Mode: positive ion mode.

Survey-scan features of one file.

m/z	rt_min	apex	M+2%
562.538	17.71	4.2e1	-
574.536	17.71	2.5e1	-
510.497	17.71	2.4e1	-
675.645	17.71	2.4e1	-
729.699	17.71	1.3e1	-
620.602	17.72	4.9e1	-
596.602	17.72	4.5e1	-
576.545	17.72	3.9e1	-
623.618	17.72	3.6e1	-
526.525	17.72	3.6e1	-
619.585	17.72	3.2e1	-
173.083	17.72	1.2e1	-
664.666	17.72	3.5e1	-
630.588	17.72	3.3e1	-
562.527	17.72	3.1e1	-
273.166	17.72	3.1e1	-
511.503	17.72	1.5e1	-
498.491	17.72	1.5e1	-
538.529	17.73	3.6e1	-
554.566	17.73	3.5e1	-
631.588	17.73	3.4e1	-
542.566	17.73	2.1e1	-
537.917	17.73	1.5e1	-
581.579	17.74	3.5e1	-
658.613	17.74	3.3e1	-
644.603	17.74	3.0e1	-
560.532	17.74	2.9e1	-
536.523	17.74	2.9e1	-
613.547	17.74	2.4e1	-
771.655	17.74	2.1e1	-
510.505	17.74	1.9e1	-
217.103	17.74	1.8e1	-
678.691	17.75	3.2e1	-
690.676	17.75	2.9e1	-
534.501	17.75	2.6e1	-
587.521	17.75	2.6e1	-
716.696	17.75	2.2e1	-
236.979	17.75	9.3e0	-
622.624	17.76	5.2e1	-
594.591	17.76	4.9e1	-
593.577	17.76	4.2e1	-
430.915	17.76	3.7e1	-
579.563	17.76	3.6e1	-
692.689	17.76	3.2e1	-
575.521	17.76	3.1e1	-
567.567	17.76	3.1e1	-
615.551	17.76	2.8e1	-
535.505	17.76	2.5e1	-
544.486	17.76	1.4e1	-
605.580	17.77	4.1e1	-
607.590	17.77	3.7e1	-
602.564	17.77	3.2e1	-
273.173	17.77	3.2e1	-
496.485	17.77	2.1e1	-
484.478	17.77	9.8e0	-
610.631	17.77	3.1e1	-
573.511	17.77	2.9e1	-
548.515	17.77	2.7e1	-
675.662	17.77	2.3e1	-
571.494	17.77	2.2e1	-
741.700	17.77	9.1e0	-
582.590	17.78	4.3e1	-
586.538	17.78	1.9e1	-
653.586	17.78	1.7e1	-
524.530	17.79	2.5e1	-
627.548	17.79	2.4e1	-
557.464	17.79	1.4e1	-
654.656	17.81	1.8e1	-
121.964	17.82	4.9e1	-
117.963	17.82	4.9e1	-
192.982	17.82	4.4e1	-
178.996	17.83	2.8e1	-
520.726	17.83	3.3e1	-
275.881	17.84	3.5e1	-
147.968	17.84	3.1e1	-
212.891	17.86	1.5e1	-
508.720	17.87	1.9e1	-
110.969	17.87	8.7e0	-
432.720	17.87	5.6e0	-
341.815	17.88	4.7e1	-
259.894	17.88	4.5e1	-
354.841	17.88	3.1e1	-
126.969	17.88	2.8e1	-
133.929	17.88	3.9e1	-
313.819	17.88	3.2e1	-
283.917	17.88	2.3e1	-
217.865	17.88	2.0e1	-
153.981	17.89	2.6e1	-
280.913	17.89	1.6e1	-
444.744	17.89	1.2e1	-
387.812	17.90	1.2e1	-
100.009	17.90	9.1e0	-
156.966	17.91	4.6e1	-
294.865	17.91	2.1e1	-
359.813	17.91	1.9e1	-
320.882	17.91	1.3e1	-
163.993	17.92	2.3e1	-
201.008	17.93	4.1e1	-
262.864	17.93	3.4e1	-
110.520	17.93	3.2e1	-
321.897	17.93	1.3e1	-
145.933	17.94	4.2e1	-
260.881	17.94	2.8e1	-
183.983	17.95	2.3e1	-
127.457	17.95	1.7e1	-
144.984	17.96	2.7e1	-
141.880	17.96	6.1e0	-
512.826	17.97	4.2e1	-
642.643	17.97	1.3e1	-
148.470	17.97	1.2e1	-
509.722	17.98	1.9e1	-
230.887	17.98	1.7e1	-
112.523	17.98	9.1e0	-
183.988	17.99	2.6e1	-
109.023	17.99	1.7e1	-
404.808	17.99	1.4e1	-
112.960	17.99	5.1e1	-
263.872	17.99	4.7e1	-
256.898	17.99	3.1e1	-
244.871	17.99	2.1e1	-
134.477	17.99	9.1e0	-
110.522	18.00	3.5e1	-
138.994	18.00	2.7e1	-
100.513	18.00	1.8e1	-
180.996	18.00	1.5e1	-
136.464	18.00	1.2e1	-
125.472	18.00	1.1e1	-
481.712	18.01	1.0e1	-
241.891	18.02	5.2e1	-
129.958	18.02	1.6e1	-
371.819	18.02	5.1e0	-
288.891	18.03	2.0e1	-
510.720	18.03	1.0e1	-
391.800	18.03	6.1e0	-
146.978	18.04	2.1e1	-
291.867	18.04	1.8e1	-
153.952	18.04	1.2e1	-
264.866	18.04	6.1e0	-
598.651	18.05	1.1e1	-
434.694	18.05	6.7e0	-
687.573	18.05	6.1e0	-
318.799	18.05	3.5e1	-
149.959	18.05	3.0e1	-
406.800	18.05	2.0e1	-
217.861	18.05	1.5e1	-
185.921	18.05	1.3e1	-
271.897	18.05	1.1e1	-
124.957	18.05	9.3e0	-
512.817	18.06	2.9e1	-
332.796	18.06	8.6e0	-
155.993	18.07	1.7e1	-
286.899	18.07	1.1e1	-
415.738	18.07	1.0e1	-
131.978	18.08	1.9e1	-
597.650	18.08	1.5e1	-
365.806	18.08	9.1e0	-
151.955	18.08	9.1e0	-
480.720	18.09	3.7e1	-
509.714	18.09	2.8e1	-
117.936	18.09	2.0e1	-
218.875	18.09	1.4e1	-
145.931	18.10	2.8e1	-
581.677	18.10	9.1e0	-
138.967	18.11	6.1e0	-
554.715	18.12	1.0e1	-
125.969	18.12	9.1e0	-
259.893	18.13	3.4e1	-
247.863	18.13	2.0e1	-
303.888	18.14	3.3e1	-
276.900	18.15	2.7e1	-
238.376	18.15	1.1e1	-
126.969	18.16	2.2e1	-
100.510	18.16	1.8e1	-
127.455	18.16	6.1e0	-
293.839	18.16	1.2e1	-
115.970	18.17	3.8e1	-
131.937	18.17	1.1e1	-
108.960	18.17	8.1e0	-
129.974	18.17	6.1e0	-
398.752	18.17	6.1e0	-
453.779	18.18	2.5e1	-
241.889	18.19	1.6e1	-
125.971	18.19	1.1e1	-
113.015	18.19	6.1e0	-
160.973	18.20	8.1e0	-
143.961	18.21	3.7e1	-
126.976	18.22	1.4e1	-
118.950	18.22	7.1e0	-
243.890	18.22	6.1e0	-
100.934	18.22	5.7e0	-
115.967	18.23	2.4e1	-
135.949	18.23	8.1e0	-
117.937	18.24	1.7e1	-
112.015	18.25	1.0e1	-
137.968	18.25	7.2e0	-
363.796	18.27	4.0e1	-
113.854	18.27	5.1e0	-
115.969	18.28	2.5e1	-
193.928	18.29	1.3e1	-
111.022	18.30	2.6e1	-
261.877	18.30	8.5e0	-
271.891	18.30	6.1e0	-
124.958	18.31	9.1e0	-
117.940	18.32	2.7e1	-
262.868	18.33	1.4e1	-
130.008	18.33	5.1e0	-
143.964	18.34	3.6e1	-
111.973	18.34	2.5e1	-
102.014	18.35	6.1e0	-
182.983	18.36	5.1e1	-
363.807	18.36	2.5e1	-
140.999	18.38	1.2e1	-
100.934	18.38	1.0e1	-
112.012	18.38	5.3e0	-
235.883	18.39	9.1e0	-
107.953	18.39	9.1e0	-
105.967	18.39	5.7e0	-
408.792	18.40	2.7e1	-
146.943	18.40	1.5e1	-
242.883	18.40	7.1e0	-
131.938	18.42	9.1e0	-
117.936	18.43	2.0e1	-
131.977	18.43	1.0e1	-
110.022	18.43	9.1e0	-
102.092	18.43	6.1e0	-
154.963	18.44	9.1e0	-
111.026	18.45	1.0e1	-
163.942	18.45	1.0e1	-
124.955	18.45	7.1e0	-
100.514	18.45	7.1e0	-
140.998	18.46	1.6e1	-
139.966	18.47	4.0e1	-
114.967	18.47	2.0e1	-
108.969	18.47	6.1e0	-
363.788	18.48	1.4e1	-
112.960	18.48	1.2e1	-
114.969	18.49	2.6e1	-
115.967	18.49	1.3e1	-
275.888	18.51	8.9e0	-
258.887	18.52	4.5e1	-
107.951	18.52	9.4e0	-
182.984	18.54	2.9e1	-
145.936	18.54	4.5e1	-
100.933	18.54	1.4e1	-
287.895	18.54	1.1e1	-
291.869	18.54	8.1e0	-
263.869	18.55	2.1e1	-
163.948	18.55	1.5e1	-
182.977	18.57	2.8e1	-
235.870	18.57	8.1e0	-
241.891	18.59	1.5e1	-
244.892	18.59	8.3e0	-
131.973	18.59	8.1e0	-
140.961	18.59	8.1e0	-
144.985	18.59	5.5e0	-
114.965	18.60	1.6e1	-
145.935	18.63	3.5e1	-
163.938	18.64	8.1e0	-
101.968	18.64	6.1e0	-
159.969	18.65	2.3e1	-
135.948	18.66	2.3e1	-
112.964	18.66	9.1e0	-
145.929	18.67	2.5e1	-
107.950	18.69	1.9e1	-
303.890	18.72	1.2e1	-
159.971	18.74	2.0e1	-
241.891	18.74	9.1e0	-
102.093	18.74	5.1e0	-
117.940	18.76	2.4e1	-
156.968	18.78	1.0e1	-
258.892	18.80	2.8e1	-
145.930	18.81	2.8e1	-
262.871	18.81	8.1e0	-
139.964	18.81	3.3e1	-
276.889	18.82	8.1e0	-
114.976	18.83	1.0e1	-
111.971	18.83	8.1e0	-
130.972	18.84	3.5e1	-
142.966	18.84	2.7e1	-
135.943	18.84	1.9e1	-
303.888	18.84	1.0e1	-
100.933	18.84	9.5e0	-
143.960	18.85	3.4e1	-
112.959	18.86	8.8e0	-
101.963	18.86	5.1e0	-
186.962	18.87	4.2e1	-
163.942	18.87	1.6e1	-
107.960	18.88	7.1e0	-
114.967	18.90	1.1e1	-
186.958	18.92	3.1e1	-
142.965	18.92	2.3e1	-
258.889	18.92	1.8e1	-
135.948	18.93	2.8e1	-
112.960	18.93	8.1e0	-
281.062	18.93	5.1e0	-
420.785	18.94	5.5e0	-
130.971	18.95	3.0e1	-
146.941	18.95	1.7e1	-
408.785	18.95	1.4e1	-
130.967	18.96	4.4e1	-
159.971	18.97	1.5e1	-
154.967	18.98	8.1e0	-
408.799	18.98	7.8e0	-
101.968	19.02	5.1e0	-
145.933	19.03	3.9e1	-
195.922	19.03	9.1e0	-
184.987	19.03	7.3e0	-
149.957	19.04	7.1e0	-
146.939	19.05	1.8e1	-
100.936	19.05	1.3e1	-
155.004	19.07	6.1e0	-
130.970	19.13	3.4e1	-
114.974	19.13	1.3e1	-
117.937	19.14	3.2e1	-
107.954	19.14	2.0e1	-
184.982	19.14	9.1e0	-
105.944	19.15	5.7e0	-
453.802	19.17	9.1e0	-
258.891	19.20	2.0e1	-
163.943	19.20	1.7e1	-
142.964	19.21	1.9e1	-
117.936	19.25	2.6e1	-
263.868	19.25	1.2e1	-
135.949	19.29	3.3e1	-
107.951	19.29	1.1e1	-
139.967	19.30	2.1e1	-
130.971	19.31	2.7e1	-
303.891	19.31	9.1e0	-
114.970	19.31	8.9e0	-
141.004	19.34	5.1e0	-
143.962	19.39	3.1e1	-
142.964	19.39	1.4e1	-
102.096	19.40	6.1e0	-
246.872	19.42	7.1e0	-
114.971	19.45	1.2e1	-
129.959	19.45	6.1e0	-
158.008	19.48	9.1e0	-
